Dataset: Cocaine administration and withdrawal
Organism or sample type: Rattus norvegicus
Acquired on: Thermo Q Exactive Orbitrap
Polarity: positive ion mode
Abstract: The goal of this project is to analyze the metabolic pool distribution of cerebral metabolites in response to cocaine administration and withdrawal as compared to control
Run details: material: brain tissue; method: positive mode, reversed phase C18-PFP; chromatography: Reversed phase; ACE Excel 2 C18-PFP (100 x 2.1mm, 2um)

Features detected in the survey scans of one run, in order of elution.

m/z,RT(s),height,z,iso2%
154.7,30,1.0e5,-,-
308.3,32,9.0e4,-,-
485.8,33,4.6e4,-,-
254.4,33,3.5e4,-,-
194.8,33,9.9e4,-,-
601.4,33,6.0e4,-,-
431.6,33,4.5e4,-,-
542.9,33,4.0e4,-,-
318.1,33,3.6e4,-,-
529.3,33,3.3e4,-,-
246.9,33,1.5e5,-,-
120.2,33,1.3e5,-,-
161.1,33,6.5e4,-,-
415.7,33,6.2e4,-,-
416.6,33,5.6e4,-,-
516.0,33,5.6e4,-,-
332.7,33,5.6e4,-,-
262.8,33,5.5e4,-,-
423.2,33,5.5e4,-,-
517.1,33,5.2e4,-,-
231.0,33,4.9e4,-,-
444.9,33,4.6e4,-,-
474.6,33,4.5e4,-,-
255.0,33,4.4e4,-,-
713.4,33,4.0e4,-,-
549.9,33,3.9e4,-,-
643.2,33,3.7e4,-,-
403.4,33,3.7e4,-,-
551.2,33,3.6e4,-,-
286.8,33,3.5e4,-,-
773.5,33,3.5e4,-,-
545.1,33,3.2e4,-,-
248.9,34,1.2e5,1,-
304.5,34,1.0e5,-,-
265.2,34,9.5e4,-,-
400.7,34,8.2e4,-,-
402.4,34,7.6e4,-,-
414.7,34,6.5e4,-,-
516.7,34,5.5e4,-,-
305.7,34,5.5e4,-,-
513.3,34,5.1e4,-,-
400.0,34,4.8e4,-,-
86.3,34,4.7e4,-,-
443.7,34,4.0e4,-,-
432.8,34,3.7e4,-,-
523.6,34,3.7e4,-,-
531.0,34,3.3e4,-,-
251.1,34,9.2e4,-,-
401.6,34,8.2e4,-,-
514.2,34,6.6e4,-,-
332.2,34,4.4e4,-,-
487.1,34,4.0e4,-,-
403.9,34,3.8e4,-,-
429.1,34,3.8e4,-,-
424.3,34,3.6e4,-,-
485.1,34,3.6e4,-,-
422.2,34,3.4e4,-,-
593.3,34,3.4e4,-,-
262.1,34,3.4e4,-,-
248.0,35,7.4e4,-,-
303.8,35,6.3e4,-,-
575.9,35,4.7e4,-,-
236.9,35,4.6e4,-,-
318.7,35,4.5e4,-,-
608.4,35,4.3e4,1,-
629.5,35,3.7e4,-,-
215.2,35,9.3e4,-,-
217.0,35,7.2e4,-,-
300.9,35,6.4e4,-,-
528.2,35,4.8e4,-,-
303.0,35,4.8e4,-,-
437.9,35,4.0e4,-,-
183.1,36,9.8e4,-,-
173.0,36,3.9e4,-,-
309.2,36,3.3e4,-,-
556.9,36,5.8e4,-,-
540.7,36,4.6e4,-,-
656.9,36,4.4e4,-,-
640.4,36,3.7e4,-,-
488.8,36,3.6e4,-,-
546.8,36,6.4e4,-,-
442.5,36,6.2e4,-,-
762.5,36,4.5e4,-,-
474.9,36,4.1e4,-,-
817.0,36,3.7e4,-,-
776.5,36,3.6e4,-,-
676.4,36,3.6e4,-,-
351.9,36,3.3e4,-,-
711.7,36,3.2e4,-,-
159.1,37,7.7e4,-,-
680.6,37,6.1e4,-,-
694.8,37,4.5e4,-,-
564.8,37,4.2e4,-,-
546.0,37,4.2e4,-,-
200.2,37,4.0e4,-,-
827.2,37,3.8e4,-,-
941.0,37,3.4e4,-,-
833.6,37,3.3e4,-,-
578.8,37,1.5e5,1,-
646.9,37,8.8e4,-,-
698.5,37,8.2e4,-,-
526.8,37,7.9e4,-,-
109.0,37,7.7e4,-,-
678.6,37,7.6e4,-,-
374.9,37,7.4e4,-,-
610.7,37,7.3e4,-,-
730.7,37,7.3e4,-,-
671.7,37,6.5e4,-,-
746.6,37,6.3e4,-,-
688.1,37,5.9e4,-,-
85.1,37,5.8e4,-,-
614.2,37,5.8e4,-,-
882.4,37,5.4e4,-,-
862.4,37,4.7e4,-,-
627.0,37,4.7e4,-,-
732.6,37,4.2e4,-,-
969.3,37,4.0e4,1,-
638.4,37,3.4e4,-,-
796.7,37,3.3e4,-,-
326.8,38,1.5e5,-,-
478.7,38,1.5e5,-,-
243.0,38,1.4e5,-,-
662.6,38,1.1e5,1,-
646.6,38,1.1e5,1,-
562.7,38,1.1e5,-,-
168.3,38,1.1e5,-,-
630.7,38,1.0e5,1,-
442.8,38,1.0e5,-,-
714.6,38,8.7e4,-,-
394.8,38,8.3e4,-,-
223.0,38,8.1e4,-,-
193.0,38,7.3e4,-,-
462.8,38,6.8e4,1,-
209.1,38,6.6e4,-,-
310.9,38,6.4e4,-,-
587.9,38,6.3e4,-,-
368.0,38,6.3e4,-,-
551.7,38,6.1e4,-,-
596.8,38,6.1e4,-,-
732.0,38,6.0e4,1,-
636.3,38,5.7e4,-,-
571.9,38,5.3e4,-,-
814.5,38,5.3e4,1,-
730.0,38,5.0e4,-,-
764.4,38,5.0e4,-,-
428.8,38,5.0e4,-,-
980.0,38,4.9e4,-,-
612.9,38,4.9e4,-,-
682.7,38,4.7e4,1,-
632.6,38,4.6e4,-,-
458.9,38,4.5e4,-,-
744.3,38,4.5e4,-,-
615.0,38,4.5e4,-,-
758.9,38,4.4e4,-,-
664.7,38,4.2e4,-,-
716.6,38,4.1e4,-,-
894.9,38,4.0e4,-,-
701.8,38,3.9e4,-,-
645.7,38,3.9e4,-,-
504.0,38,3.8e4,-,-
741.2,38,3.8e4,-,-
793.4,38,3.7e4,-,-
800.5,38,3.5e4,1,-
666.6,38,3.5e4,-,-
907.5,38,3.4e4,-,-
717.8,38,3.3e4,-,-
693.8,38,3.3e4,-,-
594.7,38,1.2e5,-,-
232.1,38,1.1e5,-,-
178.2,38,1.1e5,-,-
782.6,38,9.0e4,-,-
603.8,38,8.3e4,1,-
451.9,38,8.2e4,-,-
171.0,38,8.1e4,-,-
535.9,38,8.1e4,1,-
580.7,38,7.8e4,-,-
512.7,38,7.5e4,-,-
519.9,38,7.2e4,-,-
687.6,38,6.7e4,-,-
766.4,38,6.6e4,1,-
831.2,38,6.4e4,-,-
619.8,38,6.4e4,-,-
383.9,38,6.4e4,-,-
570.0,38,6.3e4,-,-
844.3,38,6.3e4,-,-
435.8,38,6.1e4,-,-
739.5,38,6.0e4,-,-
820.9,38,6.0e4,-,-
293.0,38,6.0e4,-,-
672.8,38,5.9e4,-,-
748.8,38,5.9e4,-,-
720.0,38,5.9e4,1,-
468.0,38,5.8e4,-,-
830.1,38,5.8e4,-,-
857.6,38,5.8e4,1,-
496.8,38,5.8e4,-,-
855.7,38,5.6e4,-,-
755.6,38,5.6e4,-,-
900.6,38,5.4e4,1,-
530.7,38,5.4e4,-,-
750.1,38,5.2e4,-,-
995.1,38,5.1e4,-,-
675.0,38,5.0e4,-,-
834.7,38,5.0e4,-,-
698.9,38,4.9e4,-,-
547.7,38,4.8e4,-,-
553.6,38,4.8e4,-,-
801.4,38,4.8e4,-,-
527.7,38,4.7e4,-,-
807.6,38,4.7e4,-,-
605.9,38,4.7e4,-,-
694.5,38,4.7e4,-,-
875.7,38,4.6e4,-,-
893.6,38,4.6e4,-,-
784.8,38,4.5e4,-,-
480.8,38,4.5e4,-,-
768.6,38,4.3e4,1,-
660.2,38,4.3e4,-,-
635.8,38,4.2e4,-,-
712.8,38,4.2e4,-,-
628.9,38,4.1e4,-,-
543.7,38,4.1e4,-,-
971.0,38,4.1e4,-,-
745.7,38,4.1e4,-,-
653.9,38,4.1e4,-,-
562.0,38,4.0e4,-,-
797.7,38,4.0e4,-,-
651.1,38,3.9e4,-,-
227.1,38,3.9e4,-,-
736.1,38,3.9e4,-,-
982.4,38,3.8e4,-,-
636.8,38,3.8e4,-,-
589.7,38,3.7e4,-,-
761.4,38,3.7e4,-,-
703.8,38,3.6e4,-,-
945.0,38,3.6e4,-,-
713.8,38,3.5e4,-,-
733.6,38,3.5e4,-,-
737.4,38,3.5e4,-,-
316.0,38,3.4e4,-,-
615.8,38,3.4e4,-,-
698.0,38,3.3e4,-,-
613.7,38,3.2e4,-,-
649.9,38,3.2e4,-,-
296.9,38,1.1e5,-,-
189.2,38,1.0e5,-,-
980.9,38,9.6e4,-,-
652.1,38,8.5e4,-,-
985.7,38,8.1e4,-,-
778.3,38,7.9e4,1,-
952.9,38,7.7e4,-,-
829.5,38,7.7e4,-,-
620.8,38,7.7e4,1,-
559.8,38,7.6e4,1,-
866.7,38,7.5e4,1,-
896.5,38,7.1e4,-,-
998.7,38,7.1e4,1,-
928.6,38,6.9e4,1,-
790.9,38,6.9e4,1,-
834.0,38,6.9e4,-,-
971.8,38,6.8e4,1,-
989.7,38,6.5e4,1,-
909.4,38,6.4e4,-,-
917.5,38,6.4e4,1,-
584.9,38,6.3e4,-,-
557.8,38,6.3e4,-,-
348.6,38,6.3e4,-,-
839.5,38,6.2e4,-,-
824.7,38,6.2e4,-,-
802.7,38,6.2e4,-,-
962.0,38,6.1e4,1,-
924.2,38,6.1e4,1,-
846.9,38,6.0e4,1,-
788.6,38,5.9e4,-,-
573.4,38,5.9e4,-,-
596.1,38,5.9e4,-,-
819.9,38,5.9e4,-,-
870.5,38,5.8e4,-,-
567.8,38,5.8e4,1,-
655.8,38,5.8e4,-,-
940.6,38,5.7e4,-,-
629.9,38,5.7e4,-,-
679.7,38,5.7e4,-,-
585.9,38,5.7e4,-,-
840.8,38,5.7e4,-,-
624.3,38,5.7e4,-,-
674.6,38,5.7e4,-,-
731.3,38,5.6e4,-,-
600.6,38,5.6e4,-,-
704.7,38,5.6e4,-,-
877.6,38,5.6e4,-,-
506.1,38,5.5e4,-,-
862.8,38,5.5e4,1,-
974.4,38,5.4e4,-,-
675.7,38,5.4e4,-,-
774.8,38,5.3e4,-,-
639.5,38,5.3e4,-,-
668.5,38,5.3e4,-,-
539.5,38,5.3e4,-,-
935.9,38,5.3e4,-,-
988.5,38,5.2e4,-,-
699.8,38,5.1e4,-,-
728.0,38,5.1e4,-,-
544.3,38,5.1e4,-,-
617.3,38,5.0e4,-,-
602.0,38,5.0e4,-,-
934.2,38,5.0e4,-,-
860.0,38,5.0e4,1,-
734.5,38,4.9e4,-,-
469.1,38,4.9e4,-,-
466.0,38,4.8e4,-,-
960.8,38,4.8e4,-,-
538.4,38,4.8e4,-,-
973.3,38,4.8e4,-,-
689.2,38,4.8e4,-,-
842.4,38,4.7e4,1,-
743.3,38,4.7e4,-,-
818.7,38,4.7e4,-,-
597.2,38,4.7e4,-,-
586.8,38,4.7e4,-,-
705.7,38,4.6e4,-,-
735.4,38,4.5e4,-,-
906.0,38,4.5e4,-,-
925.7,38,4.4e4,-,-
770.4,38,4.4e4,-,-
667.8,38,4.3e4,-,-
627.9,38,4.3e4,-,-
555.7,38,4.2e4,-,-
510.2,38,4.2e4,-,-
550.0,38,4.2e4,-,-
518.3,38,4.1e4,-,-
643.8,38,4.1e4,-,-
534.0,38,4.1e4,-,-
880.0,38,4.0e4,-,-
623.1,38,4.0e4,-,-
702.4,38,4.0e4,-,-
584.0,38,3.9e4,-,-
881.0,38,3.9e4,-,-
575.6,38,3.9e4,-,-
915.4,38,3.9e4,-,-
558.8,38,3.9e4,-,-
710.9,38,3.9e4,-,-
889.1,38,3.9e4,-,-
645.9,38,3.9e4,-,-
524.1,38,3.8e4,-,-
914.1,38,3.8e4,-,-
523.1,38,3.8e4,-,-
669.7,38,3.8e4,-,-
635.2,38,3.7e4,-,-
677.5,38,3.7e4,-,-
641.7,38,3.6e4,-,-
695.2,38,3.5e4,-,-
483.1,38,3.5e4,-,-
590.7,38,3.5e4,-,-
609.7,38,3.5e4,-,-
657.5,38,3.5e4,-,-
685.4,38,3.4e4,-,-
757.9,38,3.4e4,-,-
475.9,38,3.4e4,-,-
464.9,38,3.3e4,-,-
428.1,38,3.3e4,-,-
781.9,38,3.3e4,-,-
164.2,39,1.5e5,-,-
84.2,39,1.5e5,-,-
329.9,39,1.2e5,-,-
883.4,39,9.8e4,1,-
100.2,39,9.6e4,-,-
930.0,39,8.7e4,1,-
777.4,39,8.4e4,-,-
938.3,39,8.2e4,-,-
246.3,39,7.9e4,-,-
773.0,39,7.7e4,1,-
955.1,39,7.7e4,1,-
254.1,39,7.6e4,-,-
953.6,39,7.6e4,-,-
950.0,39,7.5e4,-,-
872.5,39,7.4e4,1,-
975.4,39,7.3e4,1,-
864.6,39,7.0e4,-,-
979.3,39,7.0e4,-,-
803.5,39,6.4e4,1,-
849.3,39,6.3e4,1,-
919.6,39,6.2e4,1,-
747.9,39,6.1e4,-,-
965.1,39,6.0e4,1,-
989.2,39,6.0e4,-,-
958.9,39,5.9e4,1,-
203.1,39,5.9e4,-,-
869.7,39,5.6e4,-,-
828.4,39,5.6e4,-,-
982.7,39,5.6e4,1,-
885.8,39,5.4e4,1,-
957.0,39,5.3e4,1,-
994.5,39,5.2e4,1,-
875.0,39,5.2e4,-,-
948.8,39,5.1e4,-,-
992.5,39,5.1e4,1,-
913.5,39,5.1e4,-,-
823.6,39,5.0e4,-,-
934.9,39,5.0e4,-,-
